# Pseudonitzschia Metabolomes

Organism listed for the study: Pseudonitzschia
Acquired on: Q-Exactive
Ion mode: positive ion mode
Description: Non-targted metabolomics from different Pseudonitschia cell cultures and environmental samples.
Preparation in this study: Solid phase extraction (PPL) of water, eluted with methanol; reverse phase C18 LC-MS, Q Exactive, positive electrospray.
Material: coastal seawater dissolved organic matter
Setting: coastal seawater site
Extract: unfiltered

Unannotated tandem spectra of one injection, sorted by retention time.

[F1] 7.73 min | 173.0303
97.008 3 | 99.003 12 | 122.019 66 | 132.004 22 | 145.035 2 | 150.014 100 | 173.030 4

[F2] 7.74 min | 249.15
95.049 5 | 105.070 4 | 107.086 14 | 111.044 6 | 119.086 4 | 121.101 12 | 123.044 10 | 137.060 53 | 147.080 4 | 151.076 40 | 157.101 5 | 161.096 5 | 165.092 4 | 175.112 4 | 184.969 11 | 185.133 5 | 189.091 22 | 189.127 5 | 202.963 5 | 203.143 5 | 231.138 49 | 249.149 100

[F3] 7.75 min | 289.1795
95.086 20 | 105.070 16 | 109.065 22 | 119.086 24 | 133.102 26 | 145.101 20 | 151.076 28 | 159.117 28 | 169.101 17 | 171.117 22 | 173.097 20 | 187.112 60 | 201.128 18 | 213.127 17 | 215.108 17 | 224.928 16 | 229.120 17 | 229.159 36 | 243.175 25 | 253.159 28 | 271.169 98 | 289.180 100

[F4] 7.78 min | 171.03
78.997 9 | 97.008 76 | 102.013 3 | 120.024 45 | 130.008 55 | 148.019 100

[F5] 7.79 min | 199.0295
78.997 4 | 97.008 19 | 106.992 43 | 125.003 100 | 130.008 3 | 148.019 4 | 158.003 47 | 176.013 28

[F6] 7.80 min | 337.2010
81.070 3 | 97.029 24 | 107.086 3 | 119.086 3 | 123.080 4 | 129.055 5 | 133.101 3 | 151.076 32 | 161.096 3 | 173.132 2 | 175.112 7 | 179.071 4 | 189.128 10 | 207.138 14 | 217.123 6 | 235.133 87 | 277.179 3 | 287.163 3 | 305.174 8 | 319.153 2 | 319.190 5 | 337.201 100

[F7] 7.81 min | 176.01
78.997 4 | 97.008 27 | 106.992 38 | 125.003 100 | 130.008 3 | 138.034 2 | 148.019 10 | 158.003 23 | 166.029 11 | 176.014 17

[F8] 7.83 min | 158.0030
78.997 10 | 97.008 45 | 106.992 46 | 125.002 100 | 130.008 2 | 148.018 3 | 158.003 2

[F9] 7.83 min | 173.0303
97.008 3 | 99.003 12 | 122.019 67 | 132.004 22 | 145.035 2 | 150.014 100 | 173.030 4

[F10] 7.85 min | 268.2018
83.049 39 | 142.098 36 | 186.160 100 | 268.202 16

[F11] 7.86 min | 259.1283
163.071 16 | 165.050 8 | 173.055 3 | 189.070 4 | 191.066 100 | 209.077 17 | 214.082 4 | 259.129 92

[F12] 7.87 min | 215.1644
81.070 6 | 83.086 8 | 95.086 14 | 109.101 2 | 113.096 5 | 123.081 7 | 127.075 2 | 137.133 40 | 139.112 3 | 141.091 14 | 151.148 6 | 155.143 100 | 169.159 20 | 196.962 2 | 197.154 56 | 215.165 2

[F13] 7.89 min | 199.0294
78.997 4 | 97.008 18 | 106.992 43 | 125.002 100 | 130.008 2 | 148.018 4 | 158.003 46 | 176.013 28

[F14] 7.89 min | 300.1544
163.071 5 | 165.051 3 | 191.066 62 | 209.077 10 | 214.082 3 | 226.100 3 | 238.968 3 | 248.951 4 | 259.129 100 | 266.962 4 | 268.110 12 | 276.948 6 | 277.139 48 | 283.155 6 | 294.957 6

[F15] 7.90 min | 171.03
78.997 9 | 97.008 73 | 102.013 3 | 120.024 45 | 130.008 56 | 148.019 100

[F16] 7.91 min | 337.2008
97.029 25 | 107.086 3 | 109.065 3 | 119.085 2 | 121.101 2 | 123.081 4 | 129.055 5 | 133.101 3 | 151.076 35 | 161.097 4 | 175.112 5 | 179.071 4 | 179.106 2 | 189.128 12 | 207.138 16 | 217.123 5 | 235.133 87 | 249.112 3 | 287.164 3 | 305.174 9 | 319.191 4 | 337.201 100

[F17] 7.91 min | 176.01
78.997 4 | 97.008 26 | 106.992 36 | 125.003 100 | 130.008 3 | 138.034 3 | 148.019 10 | 158.003 23 | 166.029 10 | 176.013 16

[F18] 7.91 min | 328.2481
81.070 8 | 95.086 19 | 98.061 5 | 98.097 11 | 99.081 6 | 112.112 4 | 123.081 21 | 125.096 4 | 135.117 4 | 140.107 42 | 141.091 26 | 153.128 4 | 158.118 93 | 176.128 44 | 223.133 8 | 248.953 4 | 276.948 6 | 304.941 11 | 310.237 4 | 311.221 13 | 322.952 5 | 328.249 100

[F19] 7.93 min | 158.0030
78.997 10 | 97.008 47 | 106.992 48 | 125.002 100 | 130.008 3 | 148.018 4 | 158.003 2

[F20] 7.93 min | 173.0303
97.008 3 | 99.003 12 | 122.019 66 | 132.004 23 | 145.035 2 | 150.014 100 | 173.030 4

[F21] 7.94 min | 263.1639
99.044 10 | 105.070 5 | 107.086 5 | 119.086 10 | 121.065 6 | 133.101 9 | 135.081 5 | 143.086 5 | 147.081 11 | 157.101 6 | 159.117 6 | 161.096 12 | 163.075 5 | 185.133 5 | 189.091 10 | 189.127 5 | 203.144 9 | 207.102 9 | 217.123 5 | 245.116 6 | 245.154 10 | 263.164 100

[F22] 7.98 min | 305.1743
81.070 8 | 119.086 8 | 123.081 8 | 135.081 13 | 151.076 19 | 159.117 8 | 161.097 12 | 163.076 19 | 189.092 8 | 189.128 8 | 203.107 8 | 205.123 21 | 221.118 11 | 227.144 9 | 231.103 8 | 231.138 8 | 241.159 10 | 245.154 15 | 247.133 14 | 259.170 13 | 287.164 23 | 305.174 100

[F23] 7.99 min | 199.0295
78.997 4 | 97.008 18 | 106.992 44 | 125.003 100 | 130.008 3 | 148.019 4 | 158.003 46 | 176.014 28

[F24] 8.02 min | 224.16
113.964 13 | 131.974 8 | 132.959 3 | 136.076 3 | 141.959 7 | 150.092 5 | 152.107 4 | 155.975 12 | 156.982 4 | 159.970 12 | 163.099 5 | 164.107 29 | 174.994 3 | 176.981 5 | 177.957 7 | 177.980 6 | 178.122 7 | 179.975 8 | 199.996 4 | 200.973 9 | 200.997 8 | 206.154 100

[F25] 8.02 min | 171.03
78.997 9 | 97.008 76 | 102.013 3 | 120.024 45 | 130.008 56 | 148.019 100

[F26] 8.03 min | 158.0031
78.997 10 | 97.008 45 | 106.992 46 | 125.002 100 | 130.008 2 | 148.018 3 | 158.003 2

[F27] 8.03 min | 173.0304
97.008 3 | 99.003 12 | 122.019 66 | 132.004 22 | 145.035 2 | 150.014 100 | 173.030 4

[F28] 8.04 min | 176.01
78.997 4 | 97.008 26 | 106.992 38 | 125.003 100 | 130.008 3 | 138.034 3 | 148.019 11 | 158.003 23 | 166.029 11 | 176.014 16

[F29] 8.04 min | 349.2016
81.070 18 | 95.049 20 | 95.086 16 | 99.044 15 | 109.065 18 | 119.086 17 | 123.081 18 | 133.102 16 | 151.076 100 | 187.112 15 | 189.127 27 | 215.108 33 | 229.123 16 | 239.180 16 | 247.133 19 | 253.161 15 | 257.118 26 | 275.128 17 | 285.186 21 | 313.179 29 | 331.191 53 | 349.201 95

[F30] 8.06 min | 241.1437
93.070 10 | 95.086 11 | 107.086 30 | 109.101 9 | 119.086 17 | 121.101 100 | 123.081 14 | 125.096 38 | 133.101 10 | 135.117 99 | 145.101 17 | 153.128 11 | 159.117 15 | 163.112 48 | 165.091 12 | 177.128 25 | 179.107 8 | 181.123 36 | 205.123 58 | 222.962 14 | 223.133 35 | 241.144 64

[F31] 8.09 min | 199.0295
78.997 4 | 97.008 18 | 106.992 42 | 111.044 4 | 125.003 100 | 130.008 2 | 148.019 4 | 158.003 47 | 158.154 3 | 176.013 28

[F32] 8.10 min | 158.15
78.997 10 | 97.008 45 | 102.091 5 | 106.992 46 | 125.002 100 | 130.008 2 | 148.018 3

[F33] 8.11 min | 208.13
84.960 69 | 102.970 19 | 120.981 12 | 125.986 7 | 143.997 29 | 162.008 3 | 166.971 8 | 173.982 6 | 174.985 27 | 184.969 100 | 202.980 2 | 208.133 18

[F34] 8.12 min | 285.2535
85.065 5 | 88.112 12 | 152.143 2 | 170.154 55 | 197.165 4 | 198.149 100 | 238.955 2 | 267.243 2 | 285.254 21

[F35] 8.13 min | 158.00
78.997 9 | 97.008 45 | 106.992 45 | 125.002 100 | 130.008 2 | 148.018 4

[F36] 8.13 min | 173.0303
97.008 3 | 99.003 11 | 122.019 66 | 132.004 23 | 145.035 2 | 150.014 100 | 173.030 4

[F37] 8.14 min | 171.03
78.997 10 | 97.008 77 | 102.013 4 | 120.024 46 | 130.008 56 | 148.019 100

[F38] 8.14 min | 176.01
78.997 4 | 97.008 26 | 106.992 38 | 125.003 100 | 130.008 3 | 138.034 3 | 148.019 11 | 158.003 23 | 166.029 11 | 176.014 16

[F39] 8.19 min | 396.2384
81.070 10 | 83.049 100 | 93.070 13 | 95.049 34 | 95.086 30 | 97.065 10 | 107.086 36 | 115.076 12 | 121.101 20 | 123.081 23 | 137.096 15 | 139.112 30 | 140.107 15 | 143.070 12 | 161.096 13 | 163.112 25 | 165.091 69 | 179.143 36 | 285.185 10 | 360.218 16 | 378.229 15 | 396.239 19

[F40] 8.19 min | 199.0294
78.997 4 | 97.008 18 | 106.992 43 | 125.003 100 | 130.008 3 | 148.019 4 | 158.003 46 | 176.013 27

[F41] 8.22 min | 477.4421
81.070 11 | 84.081 21 | 93.070 11 | 95.086 18 | 107.086 14 | 109.102 18 | 111.081 10 | 119.086 12 | 121.101 10 | 125.096 9 | 133.102 14 | 138.128 15 | 140.144 16 | 147.117 12 | 203.180 18 | 208.207 45 | 235.206 11 | 292.263 44 | 306.279 100 | 445.415 17 | 459.432 25 | 477.442 46

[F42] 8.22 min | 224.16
113.964 7 | 131.975 3 | 136.076 3 | 138.091 3 | 141.959 4 | 150.091 4 | 152.107 5 | 155.975 7 | 156.982 2 | 159.969 7 | 163.100 4 | 164.107 29 | 176.981 3 | 177.957 4 | 177.980 3 | 178.123 6 | 178.972 2 | 179.975 4 | 199.997 2 | 200.973 6 | 200.997 5 | 206.154 100

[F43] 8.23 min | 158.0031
78.997 10 | 97.008 45 | 106.992 46 | 125.002 100 | 130.008 2 | 148.018 3 | 158.003 2

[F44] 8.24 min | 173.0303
97.008 3 | 99.003 12 | 122.019 67 | 132.004 22 | 145.035 2 | 150.014 100 | 173.030 4

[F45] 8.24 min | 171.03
78.997 9 | 97.008 77 | 102.013 3 | 120.024 47 | 130.008 57 | 148.019 100

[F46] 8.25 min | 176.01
78.997 4 | 97.008 26 | 106.992 37 | 125.003 100 | 130.008 3 | 138.034 3 | 148.019 11 | 158.003 23 | 166.029 12 | 176.014 16

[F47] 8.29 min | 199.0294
78.997 4 | 97.008 18 | 106.992 43 | 125.002 100 | 130.008 3 | 148.018 4 | 158.003 48 | 176.013 28

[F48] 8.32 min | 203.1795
79.054 3 | 81.070 20 | 83.086 3 | 91.054 4 | 93.070 10 | 95.086 45 | 105.070 26 | 107.086 23 | 109.101 38 | 119.086 37 | 121.101 17 | 123.117 11 | 133.101 37 | 135.117 4 | 143.086 3 | 147.117 49 | 157.102 4 | 161.096 3 | 161.133 22 | 175.112 3 | 175.149 16 | 203.180 100

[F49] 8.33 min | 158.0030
78.997 9 | 97.008 46 | 106.992 47 | 125.002 100 | 130.008 2 | 148.018 3

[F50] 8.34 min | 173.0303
97.008 3 | 99.003 12 | 122.019 67 | 132.004 22 | 145.035 2 | 150.014 100 | 173.030 4

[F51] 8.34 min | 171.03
78.997 9 | 97.008 75 | 102.013 3 | 120.024 46 | 130.008 57 | 148.019 100

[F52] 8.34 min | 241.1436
93.070 11 | 95.086 10 | 107.086 32 | 109.101 9 | 119.086 19 | 121.101 100 | 123.081 12 | 125.096 37 | 133.101 11 | 135.117 96 | 145.101 15 | 153.128 10 | 159.117 15 | 161.096 10 | 163.112 45 | 165.091 11 | 177.128 23 | 181.123 32 | 205.123 52 | 222.961 14 | 223.133 33 | 241.143 63

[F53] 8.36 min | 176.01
78.997 4 | 97.008 26 | 106.992 37 | 125.003 100 | 130.008 3 | 138.034 3 | 148.019 11 | 158.003 24 | 166.029 12 | 176.014 17

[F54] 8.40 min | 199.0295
78.997 4 | 97.008 19 | 106.992 45 | 125.002 100 | 130.008 3 | 148.018 4 | 158.003 47 | 176.013 28

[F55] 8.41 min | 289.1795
93.070 12 | 105.070 10 | 109.065 18 | 119.086 11 | 133.101 11 | 135.080 20 | 145.101 13 | 151.076 75 | 157.101 10 | 159.117 11 | 171.118 11 | 173.097 14 | 185.132 15 | 187.112 12 | 224.928 12 | 225.129 12 | 229.123 11 | 229.159 15 | 243.174 11 | 271.134 11 | 271.169 83 | 289.180 100

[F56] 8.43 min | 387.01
81.070 9 | 83.049 8 | 91.054 14 | 93.070 9 | 95.049 8 | 105.070 14 | 109.065 7 | 109.102 14 | 119.086 13 | 121.101 14 | 131.086 8 | 133.101 14 | 135.081 7 | 147.117 7 | 149.097 9 | 159.081 7 | 173.096 7 | 285.055 7 | 341.212 8 | 369.170 10 | 369.207 17 | 387.008 100

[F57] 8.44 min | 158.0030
78.997 10 | 97.008 45 | 106.992 47 | 125.002 100 | 130.008 2 | 148.018 3 | 158.003 2

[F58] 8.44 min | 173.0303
97.008 3 | 99.003 12 | 122.019 67 | 132.004 23 | 145.035 2 | 150.014 100 | 173.030 4

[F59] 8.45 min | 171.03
78.997 9 | 97.008 76 | 102.013 3 | 120.024 46 | 130.008 56 | 148.019 100

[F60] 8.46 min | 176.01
78.997 4 | 97.008 26 | 106.992 39 | 125.003 100 | 130.008 3 | 138.034 3 | 148.019 12 | 158.003 23 | 166.029 12 | 176.014 16

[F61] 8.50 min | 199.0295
78.997 4 | 97.008 18 | 106.992 43 | 125.002 100 | 130.008 3 | 148.019 4 | 158.003 46 | 176.013 28

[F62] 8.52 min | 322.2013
81.070 8 | 83.050 7 | 93.070 10 | 95.086 6 | 105.070 16 | 107.086 9 | 109.065 9 | 109.102 7 | 119.086 22 | 145.102 21 | 177.091 6 | 187.112 12 | 227.144 6 | 247.134 25 | 259.170 21 | 287.164 100 | 290.142 6 | 298.950 8 | 304.195 7 | 305.174 58 | 316.962 12 | 322.203 44

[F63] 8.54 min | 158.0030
78.997 10 | 97.008 43 | 106.992 46 | 125.002 100 | 130.008 2 | 148.018 3
